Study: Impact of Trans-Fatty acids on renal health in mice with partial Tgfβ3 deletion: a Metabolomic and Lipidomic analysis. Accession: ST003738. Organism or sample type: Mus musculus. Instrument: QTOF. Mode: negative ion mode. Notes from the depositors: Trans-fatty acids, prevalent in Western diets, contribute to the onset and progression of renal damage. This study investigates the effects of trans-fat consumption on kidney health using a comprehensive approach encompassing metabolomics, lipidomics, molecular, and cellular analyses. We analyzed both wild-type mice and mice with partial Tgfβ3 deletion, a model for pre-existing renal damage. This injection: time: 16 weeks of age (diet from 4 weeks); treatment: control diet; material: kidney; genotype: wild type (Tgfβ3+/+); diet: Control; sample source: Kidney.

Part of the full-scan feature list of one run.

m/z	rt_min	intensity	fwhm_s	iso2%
892.538	14.59	9.1e2	28	-
831.581	14.61	2.0e3	28	-
963.138	14.61	1.4e3	100	-
221.975	14.61	1.1e3	23	-
1105.463	14.61	9.7e2	32	-
830.524	14.62	2.3e3	32	-
991.037	14.62	2.2e3	13	-
763.567	14.62	1.6e3	35	-
964.541	14.62	1.6e3	74	-
910.518	14.62	1.1e3	7	-
1014.041	14.62	9.4e2	11	-
818.545	14.62	8.9e2	30	-
430.007	14.64	9.1e2	14	-
352.857	14.66	1.5e3	48	-
304.914	14.66	1.1e3	58	-
1044.490	14.66	9.2e2	28	-
858.528	14.67	1.6e3	6	-
989.546	14.67	1.1e3	30	-
248.965	14.67	1.1e3	16	-
892.441	14.71	3.0e3	16	-
891.435	14.71	2.9e3	14	-
897.565	14.71	2.7e3	27	-
253.919	14.71	2.3e3	139	-
950.477	14.71	1.8e3	13	-
221.025	14.71	1.4e3	133	-
964.134	14.71	1.2e3	128	-
1029.519	14.71	1.2e3	39	-
122.931	14.71	8.9e2	10	-
744.049	14.71	8.8e2	54	-
959.425	14.72	1.1e3	12	-
329.029	14.72	1.1e3	26	-
811.531	14.72	1.0e3	18	-
864.574	14.74	2.7e3	20	-
846.437	14.74	1.7e3	21	-
962.137	14.74	1.5e3	124	-
876.476	14.74	1.4e3	16	-
877.470	14.74	1.4e3	17	-
184.878	14.74	1.0e3	10	-
944.462	14.74	1.0e3	13	-
960.430	14.76	1.5e3	15	-
